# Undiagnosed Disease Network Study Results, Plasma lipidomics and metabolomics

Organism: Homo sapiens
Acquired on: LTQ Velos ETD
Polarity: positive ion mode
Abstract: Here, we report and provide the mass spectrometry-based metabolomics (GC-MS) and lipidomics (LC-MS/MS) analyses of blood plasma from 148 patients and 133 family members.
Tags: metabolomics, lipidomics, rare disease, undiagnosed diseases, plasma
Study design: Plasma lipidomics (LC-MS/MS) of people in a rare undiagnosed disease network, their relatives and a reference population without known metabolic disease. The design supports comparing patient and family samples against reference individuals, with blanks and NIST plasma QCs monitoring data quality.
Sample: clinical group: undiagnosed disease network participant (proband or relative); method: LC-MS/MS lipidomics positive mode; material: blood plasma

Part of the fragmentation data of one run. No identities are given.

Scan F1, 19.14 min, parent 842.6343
90.9275 / 4, 98.9902 / 4, 142.9032 / 5, 146.9813 / 39, 152.1239 / 5, 184.0729 / 100, 190.1821 / 5, 310.9691 / 4, 322.7094 / 4, 637.5130 / 19, 659.5003 / 99, 663.0032 / 5, 783.4858 / 5, 795.7595 / 5

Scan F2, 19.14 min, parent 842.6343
659.5778 / 13, 783.5088 / 100, 784.5933 / 67

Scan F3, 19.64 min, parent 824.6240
184.0801 / 46, 185.0818 / 11, 186.1304 / 7, 764.9254 / 23, 765.6432 / 100, 766.6691 / 40, 806.2778 / 4, 807.6128 / 5

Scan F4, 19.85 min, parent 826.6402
184.0988 / 12, 307.3619 / 5, 308.3720 / 5, 462.3432 / 12, 464.3375 / 8, 506.0193 / 6, 514.4207 / 4, 528.3346 / 8, 627.6487 / 9, 641.7050 / 7, 643.6666 / 8, 741.6417 / 5, 748.3887 / 4, 764.6516 / 14, 765.8073 / 6, 766.9756 / 18, 767.5830 / 84, 768.6399 / 100, 774.7141 / 5, 790.4919 / 7, 794.5676 / 5, 796.7163 / 14, 797.7082 / 6, 806.5969 / 5, 808.5928 / 18, 809.7699 / 8, 818.5545 / 4

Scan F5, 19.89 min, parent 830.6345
146.9811 / 18, 184.0732 / 52, 185.0784 / 4, 445.2701 / 6, 646.5533 / 13, 647.4345 / 11, 647.5588 / 100, 771.5509 / 25, 830.6232 / 9

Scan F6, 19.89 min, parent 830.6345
504.4034 / 7, 647.5880 / 15, 770.7864 / 8, 771.5342 / 100, 772.6177 / 30

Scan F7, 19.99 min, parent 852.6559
488.5728 / 4, 489.4468 / 8, 490.5463 / 5, 491.5541 / 7, 669.6467 / 8, 760.0978 / 4, 792.5778 / 49, 793.7549 / 51, 794.6664 / 100, 817.1863 / 11, 821.1310 / 6, 832.7665 / 5, 834.7563 / 24, 835.5048 / 5

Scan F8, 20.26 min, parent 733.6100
184.0387 / 100, 185.1269 / 25, 186.1255 / 10, 715.6183 / 20

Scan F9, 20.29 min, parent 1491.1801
731.6007 / 56, 760.5941 / 82, 774.6047 / 8, 943.6334 / 100

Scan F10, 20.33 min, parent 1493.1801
731.6179 / 32, 732.6223 / 49, 733.5926 / 28, 760.6138 / 40, 761.5857 / 70, 762.5933 / 38, 774.5775 / 6, 775.6265 / 8, 776.6783 / 5, 943.5786 / 40, 944.6356 / 100, 945.6499 / 65

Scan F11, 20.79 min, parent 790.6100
184.0730 / 100, 185.0766 / 40, 186.0773 / 37, 187.0810 / 9

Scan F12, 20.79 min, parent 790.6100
184.0263 / 100, 185.0284 / 46, 186.0264 / 34, 187.0430 / 7

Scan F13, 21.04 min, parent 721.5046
184.0369 / 100, 185.0399 / 18, 186.1117 / 9, 575.4453 / 8, 596.6159 / 5, 597.5168 / 12

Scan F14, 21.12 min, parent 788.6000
184.0517 / 100, 185.0474 / 18

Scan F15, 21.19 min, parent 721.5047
184.0729 / 100, 185.0765 / 24, 186.0774 / 11

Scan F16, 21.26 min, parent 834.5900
146.9816 / 41, 629.5501 / 23, 651.5312 / 100, 775.5240 / 58, 834.5977 / 34

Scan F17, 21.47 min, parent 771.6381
184.0290 / 100, 711.5392 / 16, 712.5010 / 5, 753.6598 / 13

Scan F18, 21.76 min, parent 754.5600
361.2989 / 16, 362.2948 / 27, 363.2819 / 16, 392.3319 / 67, 393.3146 / 100, 394.2878 / 56, 735.6055 / 6, 736.6183 / 36

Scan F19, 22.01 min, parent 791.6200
184.0730 / 100, 185.0765 / 30, 186.0773 / 17

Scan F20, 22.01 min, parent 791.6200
184.0576 / 100, 185.0508 / 28, 186.0416 / 16

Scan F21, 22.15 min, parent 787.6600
184.0462 / 100, 185.0473 / 28, 186.0447 / 9, 769.7131 / 21

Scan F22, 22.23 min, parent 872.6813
184.1233 / 6, 307.2814 / 5, 309.2598 / 89, 311.2706 / 6, 687.6580 / 6, 689.4399 / 7, 690.5102 / 4, 812.7204 / 9, 813.5745 / 42, 814.6334 / 100, 842.4493 / 14, 854.4071 / 5, 855.5538 / 6

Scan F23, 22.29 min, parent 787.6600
184.0409 / 100, 185.0717 / 23, 186.0821 / 7, 768.7732 / 4, 769.7573 / 24

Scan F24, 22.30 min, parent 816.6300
184.0464 / 100, 185.0443 / 25, 186.0497 / 7

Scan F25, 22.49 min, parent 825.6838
184.0475 / 100, 765.5812 / 16, 766.6246 / 25, 807.7402 / 23

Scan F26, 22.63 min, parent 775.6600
184.0193 / 100, 185.0099 / 22, 186.1129 / 5, 756.6053 / 10, 757.6483 / 12

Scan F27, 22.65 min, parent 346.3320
95.0303 / 10, 96.0883 / 5, 99.0926 / 5, 109.1458 / 5, 111.1199 / 6, 121.1127 / 21, 135.0615 / 18, 136.0211 / 7, 149.1146 / 13, 158.1861 / 7, 163.1629 / 8, 253.2418 / 9, 254.3001 / 62, 271.2944 / 13, 272.2591 / 100, 290.2216 / 4, 328.2419 / 7

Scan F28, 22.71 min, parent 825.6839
184.0140 / 100, 765.5583 / 8, 766.6170 / 27, 807.6991 / 24

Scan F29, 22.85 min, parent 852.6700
184.0204 / 100, 185.0255 / 19, 186.0551 / 6, 792.6484 / 16, 793.6529 / 27

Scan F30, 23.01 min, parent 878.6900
184.0204 / 100, 185.0071 / 21, 186.0272 / 5, 819.5971 / 5, 878.6907 / 20
